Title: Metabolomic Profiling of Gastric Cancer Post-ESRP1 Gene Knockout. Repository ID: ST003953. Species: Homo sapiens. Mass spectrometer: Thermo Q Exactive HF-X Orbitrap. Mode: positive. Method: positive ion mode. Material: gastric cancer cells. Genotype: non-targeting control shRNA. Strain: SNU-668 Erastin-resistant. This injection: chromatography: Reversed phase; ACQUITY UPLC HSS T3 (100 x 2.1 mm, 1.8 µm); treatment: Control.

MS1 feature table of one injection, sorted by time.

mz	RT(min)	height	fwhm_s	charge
79.0547	6.92	2.2e6	3	-
838.5081	6.92	1.9e6	17	-
239.1614	6.92	1.5e6	27	-
517.3475	6.92	1.5e6	3	-
383.2752	6.92	8.8e5	5	-
91.0546	6.92	9.1e6	5	-
781.5540	6.92	6.9e6	12	-
97.0651	6.92	6.1e6	4	-
157.1222	6.92	5.8e6	4	-
167.1065	6.92	5.1e6	4	-
523.2915	6.92	4.2e6	3	1
93.0702	6.92	4.0e6	5	-
131.0855	6.92	3.9e6	5	-
117.1469	6.92	3.8e6	51	-
472.4355	6.92	3.8e6	5	-
534.3362	6.92	3.5e6	3	-
551.3184	6.92	3.4e6	37	1
458.4199	6.92	3.2e6	4	-
362.2403	6.92	3.1e6	18	-
112.3378	6.92	2.7e6	5	-
97.1015	6.92	2.7e6	3	-
83.0496	6.92	2.5e6	4	-
437.2333	6.92	2.4e6	43	1
111.1170	6.92	2.4e6	3	-
357.2993	6.92	2.2e6	4	-
450.5405	6.92	1.5e6	4	-
708.6483	6.92	1.2e6	4	-
586.4567	6.92	1.1e6	8	-
95.0859	6.93	1.1e7	4	-
507.3170	6.93	1.0e7	3	1
493.2763	6.93	9.7e6	47	-
118.0652	6.93	8.3e6	5	-
796.5241	6.93	7.0e6	13	-
528.4618	6.93	6.1e6	7	1
105.0701	6.93	3.3e6	4	-
253.2401	6.93	2.8e6	6	-
112.3402	6.93	2.1e6	4	-
84.0957	6.93	1.6e6	7	-
475.2866	6.93	1.6e6	15	-
98.9845	6.93	1.2e6	13	-
280.1619	6.93	1.1e6	4	-
102.0935	6.93	1.1e6	5	-
112.5889	6.93	1.0e6	4	-
106.8427	6.93	9.5e5	3	-
282.1876	6.93	7.7e5	4	-
149.0960	6.94	4.5e6	4	-
102.1473	6.94	3.0e6	7	-
107.0858	6.94	2.2e6	7	-
550.3103	6.94	2.0e6	5	-
303.0568	6.94	1.4e6	12	-
240.2273	6.94	1.2e6	6	-
101.0600	6.94	1.2e6	4	-
227.1750	6.94	1.0e6	24	-
767.5407	6.94	8.7e5	13	-
275.2770	6.95	2.1e6	9	-
227.1639	6.95	1.3e6	5	-
753.0525	6.95	1.1e6	7	-
115.0948	6.95	1.1e6	6	-
282.1968	6.95	9.4e5	2	-
394.3460	6.96	8.5e6	4	1
741.5292	6.96	6.0e6	10	1
797.5277	6.96	3.3e6	11	-
102.1323	6.96	2.5e6	5	-
329.1659	6.96	2.4e6	34	-
705.5798	6.96	2.4e6	7	-
426.1386	6.96	1.7e6	28	-
453.3425	6.96	1.7e6	15	-
426.3570	6.96	1.3e6	11	-
760.5777	6.96	3.4e6	10	-
184.0731	6.96	3.0e6	11	-
502.3150	6.96	2.2e6	9	-
104.1347	6.96	1.1e6	22	-
191.0702	6.96	1.0e6	4	-
432.2791	6.96	1.0e6	4	-
333.3340	6.96	9.7e5	10	-
346.3309	6.96	9.6e5	8	-
453.2079	6.96	9.5e5	12	-
304.2992	6.97	6.2e6	10	1
536.3475	6.97	5.4e6	50	-
318.2997	6.97	3.8e6	7	1
233.1314	6.97	2.6e6	54	-
378.1964	6.97	2.2e6	34	-
865.5269	6.97	1.8e6	8	-
389.2501	6.97	1.4e6	40	-
362.3256	6.97	9.1e5	5	-
289.2927	6.98	1.4e6	4	-
410.1649	6.98	1.3e6	28	-
433.2404	6.98	1.1e6	11	-
581.3987	6.98	8.4e5	4	-
330.3360	6.99	1.3e6	15	-
496.3382	6.99	9.1e5	5	-
634.4509	6.99	9.0e5	13	-
332.3305	7.00	3.4e6	14	-
487.3593	7.00	2.2e6	27	-
881.5018	7.00	9.0e5	3	-
135.0804	7.00	8.1e5	4	-
627.5313	7.00	2.8e6	5	1
191.1211	7.00	1.7e6	14	-
622.5750	7.00	1.5e6	7	-
812.4925	7.00	1.5e6	14	-
516.3306	7.00	1.2e6	10	-
655.4897	7.00	8.5e5	6	-
754.5346	7.01	1.1e7	11	1
436.2379	7.01	3.7e6	45	-
463.3754	7.01	2.8e6	3	-
455.1646	7.01	1.2e6	25	-
798.5299	7.01	1.2e6	14	-
329.1927	7.01	8.9e5	7	-
651.4266	7.01	8.9e5	3	-
184.9854	7.01	8.8e5	29	-
403.2310	7.01	8.2e5	2	-
828.4668	7.01	7.9e5	7	-
784.5840	7.02	9.2e6	11	1
770.5085	7.02	5.6e6	9	1
102.1087	7.02	3.4e6	15	-
807.5694	7.02	3.3e6	11	-
643.5042	7.02	2.0e6	5	-
282.1905	7.02	1.5e6	9	-
840.5103	7.02	1.3e6	11	-
502.3768	7.02	1.0e6	12	-
495.2758	7.02	9.7e5	20	-
179.1038	7.02	8.9e5	3	-
456.3234	7.03	1.1e6	8	-
551.3541	7.03	9.7e5	9	-
481.2607	7.03	9.3e5	8	-
481.3490	7.03	9.0e5	26	-
312.3163	7.03	8.3e5	13	-
323.2939	7.03	2.0e6	6	-
84.0670	7.03	1.6e6	10	-
108.0810	7.03	7.5e5	5	-
806.5661	7.04	6.4e6	13	-
537.3502	7.04	1.3e6	33	-
813.4964	7.04	1.1e6	7	-
822.5408	7.05	3.0e6	12	1
728.5187	7.05	2.0e6	10	1
839.5121	7.05	1.8e6	16	-
295.1873	7.05	9.0e5	28	-
855.4856	7.05	8.8e5	13	-
706.5370	7.06	2.8e6	12	1
477.3214	7.06	1.1e6	6	-
88.0971	7.06	1.1e6	16	-
240.2271	7.06	1.0e6	5	-
781.0512	7.06	7.7e5	5	-
191.0701	7.06	7.5e5	9	-
341.2215	7.07	3.9e6	53	-
393.2088	7.07	1.8e6	53	-
581.3984	7.07	9.6e5	4	-
365.1566	7.07	9.3e5	26	-
591.5815	7.07	8.8e5	11	-
422.2694	7.07	7.7e5	8	-
122.0965	7.07	2.3e6	27	-
303.1876	7.07	8.7e5	5	-
430.2426	7.07	8.2e5	9	-
891.5423	7.07	7.7e5	6	-
479.3091	7.08	3.8e6	49	1
517.3694	7.08	8.8e5	25	-
457.2758	7.09	1.4e6	27	-
302.2449	7.09	1.1e6	18	-
163.1480	7.09	9.6e5	25	-
476.3057	7.09	8.1e5	3	-
335.2185	7.09	7.4e5	8	-
455.4086	7.10	5.6e6	3	1
493.3645	7.10	5.0e6	4	1
167.1430	7.10	8.5e5	4	-
464.3415	7.11	1.0e6	28	-
432.2795	7.11	1.0e6	8	-
310.2064	7.11	9.4e5	28	-
251.1612	7.11	8.4e5	18	-
102.1466	7.12	3.3e6	7	-
102.1241	7.12	2.3e6	6	-
449.5297	7.12	1.3e6	14	-
282.3636	7.13	1.3e6	9	-
88.1276	7.13	1.1e6	15	-
88.1091	7.13	8.6e5	7	-
744.4928	7.14	1.0e6	17	-
188.0704	7.14	7.9e5	10	-
84.0677	7.14	1.2e6	5	-
112.8959	7.15	9.7e6	4	-
82.0656	7.15	7.1e6	2	-
268.1930	7.15	1.3e6	30	-
301.1616	7.16	1.1e6	28	-
160.0862	7.16	9.0e5	24	-
305.1565	7.17	2.6e6	35	-
255.2508	7.17	1.2e6	20	-
269.2007	7.17	8.5e5	7	-
85.0846	7.17	1.1e7	6	-
80.0500	7.18	1.4e7	16	-
96.9221	7.18	1.3e7	4	-
112.8959	7.18	1.1e7	2	-
131.1624	7.18	3.1e6	48	-
419.3136	7.18	7.8e5	12	-
167.1430	7.18	7.6e5	3	-
722.5103	7.19	1.0e6	2	-
722.5534	7.19	9.5e5	3	-
480.3111	7.19	8.7e5	7	-
84.0773	7.19	8.6e5	6	-
738.5279	7.20	8.2e5	3	-
199.1691	7.20	7.9e5	9	-
409.1828	7.21	9.3e5	15	-
129.1467	7.21	7.6e5	17	-
